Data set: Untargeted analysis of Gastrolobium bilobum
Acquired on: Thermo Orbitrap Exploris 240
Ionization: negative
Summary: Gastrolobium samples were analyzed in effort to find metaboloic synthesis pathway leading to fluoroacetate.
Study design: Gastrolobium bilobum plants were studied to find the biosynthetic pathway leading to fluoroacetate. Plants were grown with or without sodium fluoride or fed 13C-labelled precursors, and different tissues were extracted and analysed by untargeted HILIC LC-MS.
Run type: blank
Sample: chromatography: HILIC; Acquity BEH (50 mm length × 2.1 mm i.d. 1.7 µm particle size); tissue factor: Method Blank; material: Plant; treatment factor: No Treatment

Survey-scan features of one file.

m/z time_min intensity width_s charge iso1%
135.0121 0.16 4.9e4 1 - -
363.2001 0.16 4.8e4 1 - -
103.0037 0.16 4.6e4 1 - -
159.0663 0.16 4.5e4 3 - -
351.8673 0.16 4.5e4 1 - -
128.9286 0.16 4.1e4 3 - -
98.9068 0.16 4.0e4 2 - -
653.4064 0.16 3.6e4 1 - -
146.9275 0.16 3.5e4 3 - -
346.1772 0.16 1.8e5 1 1 32
277.1844 0.16 1.6e5 1 - -
564.3440 0.16 1.5e5 1 1 29
223.9086 0.16 1.4e5 2 - -
338.1610 0.16 1.2e5 1 - -
63.0440 0.16 1.2e5 1 - -
572.4533 0.16 1.2e5 1 1 31
165.0191 0.16 1.1e5 2 - -
305.2157 0.16 9.8e4 1 - -
219.9501 0.16 9.2e4 1 - -
511.3279 0.16 8.5e4 1 - -
290.1975 0.16 7.0e4 1 - -
339.1858 0.16 6.1e4 1 - -
423.3110 0.16 4.7e4 1 - -
309.1716 0.16 4.6e4 1 - -
251.0946 0.16 4.2e4 2 - -
234.1501 0.16 3.9e4 1 - -
561.2941 0.16 3.5e4 1 - -
240.8707 0.16 3.3e4 1 - -
412.1923 0.17 2.2e5 1 1 28
395.2440 0.17 2.1e5 1 1 35
530.0858 0.17 1.9e5 1 1 24
379.1950 0.17 1.8e5 1 - -
556.4580 0.17 1.8e5 1 1 52
80.9168 0.17 1.8e5 1 - -
528.0879 0.17 1.8e5 1 - -
596.3341 0.17 1.8e5 1 1 35
78.9188 0.17 1.6e5 1 - -
399.3230 0.17 1.5e5 1 - -
216.0877 0.17 1.4e5 1 - -
291.2001 0.17 1.4e5 1 - -
384.1634 0.17 1.3e5 1 - -
63.9926 0.17 1.3e5 1 - -
99.9258 0.17 1.3e5 2 - -
82.9719 0.17 1.2e5 1 - -
265.1479 0.17 1.2e5 1 - -
501.0690 0.17 1.1e5 1 - -
339.2002 0.17 1.1e5 2 - -
477.2546 0.17 1.0e5 1 - -
278.1530 0.17 9.8e4 1 - -
353.2019 0.17 9.2e4 1 - -
437.2556 0.17 8.8e4 1 - -
157.1234 0.17 8.8e4 1 - -
171.0663 0.17 8.5e4 2 - -
372.3038 0.17 7.9e4 1 - -
145.9309 0.17 7.8e4 2 - -
62.9853 0.17 7.6e4 2 - -
270.2075 0.17 7.2e4 1 - -
177.0957 0.17 5.7e4 1 - -
371.2589 0.17 5.4e4 1 - -
225.1133 0.17 5.1e4 3 - -
202.0724 0.17 4.1e4 1 - -
371.2019 0.17 4.0e4 1 - -
187.0612 0.17 3.9e4 2 - -
237.0768 0.17 3.9e4 1 - -
207.0121 0.17 3.5e4 1 - -
439.2878 0.17 2.7e4 2 - -
313.0720 0.17 1.8e5 1 - -
503.0665 0.17 1.6e5 1 - -
60.7801 0.17 1.5e5 1 - -
393.1967 0.17 1.4e5 1 - -
364.2859 0.17 1.3e5 1 - -
540.9823 0.17 9.5e4 1 - -
117.9287 0.17 8.9e4 2 - -
269.1311 0.17 8.5e4 2 - -
303.1602 0.17 7.9e4 1 - -
60.5581 0.17 7.4e4 1 - -
61.0021 0.17 6.6e4 1 - -
317.2125 0.17 6.5e4 1 - -
451.2735 0.17 5.4e4 1 - -
228.1606 0.17 5.2e4 2 - -
423.2183 0.17 5.1e4 1 - -
210.9007 0.17 4.0e4 1 - -
374.3009 0.17 3.7e4 1 - -
72.9931 0.17 2.9e4 2 - -
620.3742 0.17 2.7e4 2 - -
396.3121 0.17 1.9e5 1 - -
537.2939 0.17 1.6e5 1 1 33
400.2624 0.17 1.6e5 1 - -
142.9290 0.17 1.6e5 3 - -
115.9207 0.17 1.5e5 3 - -
683.2619 0.17 1.5e5 1 1 38
355.1763 0.17 1.4e5 2 - -
68.9957 0.17 1.4e5 2 - -
272.1867 0.17 1.2e5 1 - -
253.0717 0.17 1.0e5 1 - -
236.9529 0.17 9.2e4 2 - -
355.1585 0.17 9.0e4 1 - -
386.2822 0.17 9.0e4 1 - -
158.9755 0.17 8.6e4 1 - -
434.3046 0.17 7.5e4 1 - -
145.9417 0.17 6.6e4 3 - -
419.2033 0.17 6.6e4 1 - -
281.9501 0.17 6.4e4 3 - -
442.3538 0.17 6.3e4 1 - -
157.9313 0.17 6.1e4 3 - -
341.1791 0.17 5.6e4 1 - -
257.9133 0.17 5.4e4 2 - -
369.3011 0.17 4.8e4 1 - -
369.2107 0.17 4.8e4 1 - -
439.2126 0.17 4.1e4 1 - -
465.2544 0.17 3.7e4 1 - -
145.9270 0.17 3.6e4 8 - -
333.2072 0.17 3.3e4 2 - -
564.0061 0.17 2.1e5 1 1 28
297.0769 0.17 2.0e5 1 - -
413.3016 0.17 1.9e5 1 - -
299.0925 0.17 1.8e5 1 - -
562.0083 0.17 1.1e5 1 - -
327.1636 0.17 1.0e5 1 - -
441.2969 0.17 9.8e4 1 - -
397.2055 0.17 8.6e4 1 - -
102.9319 0.17 8.4e4 4 - -
444.3334 0.17 8.0e4 1 - -
366.3013 0.17 7.7e4 1 1 36
466.3651 0.17 6.8e4 1 - -
393.2766 0.17 5.9e4 1 - -
199.0068 0.17 5.9e4 2 - -
425.3391 0.17 5.5e4 1 - -
275.1654 0.17 5.1e4 1 - -
457.2636 0.17 5.1e4 1 - -
186.9341 0.17 5.1e4 4 - -
394.2965 0.17 4.9e4 1 - -
209.1183 0.17 4.6e4 2 - -
385.1660 0.17 4.2e4 1 - -
456.3340 0.17 3.9e4 1 - -
114.9341 0.17 3.5e4 2 - -
270.1351 0.17 3.1e4 2 - -
386.2917 0.18 2.2e5 1 - -
299.2592 0.18 1.6e5 1 - -
416.3214 0.18 1.6e5 1 - -
239.9031 0.18 1.5e5 2 - -
376.2624 0.18 1.3e5 1 - -
422.2858 0.18 1.0e5 1 - -
57.9757 0.18 1.0e5 2 - -
415.2822 0.18 9.9e4 1 - -
439.3065 0.18 8.8e4 1 - -
458.2874 0.18 8.8e4 1 - -
465.2924 0.18 7.2e4 1 - -
399.2500 0.18 6.7e4 1 - -
387.2867 0.18 6.7e4 1 - -
369.2762 0.18 6.1e4 1 - -
369.1709 0.18 5.9e4 1 - -
301.1115 0.18 5.6e4 1 - -
371.1529 0.18 5.0e4 1 - -
378.2601 0.18 4.6e4 1 - -
353.1608 0.18 1.4e5 1 - -
283.0611 0.18 1.4e5 1 - -
432.2712 0.18 1.1e5 1 - -
395.1758 0.18 9.1e4 1 - -
457.2927 0.18 8.5e4 1 - -
152.0353 0.18 8.0e4 1 - -
249.9423 0.18 7.5e4 2 - -
464.3233 0.18 6.9e4 1 - -
115.0037 0.18 3.8e4 3 - -
251.1290 0.18 3.6e4 1 - -
175.9418 0.18 3.2e4 3 - -
385.2345 0.18 2.0e5 1 - -
281.1395 0.18 1.8e5 1 - -
444.2969 0.18 1.7e5 1 - -
474.2833 0.18 1.6e5 1 - -
220.0979 0.18 1.3e5 1 - -
249.1496 0.18 1.2e5 1 - -
455.2633 0.18 1.2e5 1 - -
434.2678 0.18 9.9e4 1 - -
491.2398 0.18 8.8e4 1 - -
227.0549 0.18 6.4e4 1 - -
539.3091 0.18 6.4e4 1 - -
299.0563 0.18 6.3e4 1 - -
390.2422 0.18 5.1e4 1 - -
210.0772 0.18 4.1e4 1 - -
226.1449 0.18 2.8e4 1 - -
377.2299 0.18 2.1e5 1 - -
400.2707 0.18 1.8e5 1 - -
394.2197 0.18 1.5e5 1 1 20
518.2592 0.18 1.5e5 1 1 27
443.2761 0.18 1.1e5 2 - -
285.0768 0.18 7.7e4 1 - -
182.0459 0.18 6.2e4 1 - -
474.3439 0.18 3.4e4 1 - -
417.2606 0.18 2.2e5 1 - -
321.1393 0.18 2.0e5 1 - -
401.2297 0.18 1.6e5 1 - -
380.2810 0.18 1.3e5 1 - -
442.2812 0.18 1.2e5 1 - -
434.2144 0.18 1.2e5 1 1 40
384.2758 0.18 1.1e5 1 - -
285.1167 0.18 1.0e5 1 - -
241.1445 0.18 8.5e4 2 - -
169.0506 0.18 8.2e4 1 - -
426.2864 0.18 8.1e4 1 - -
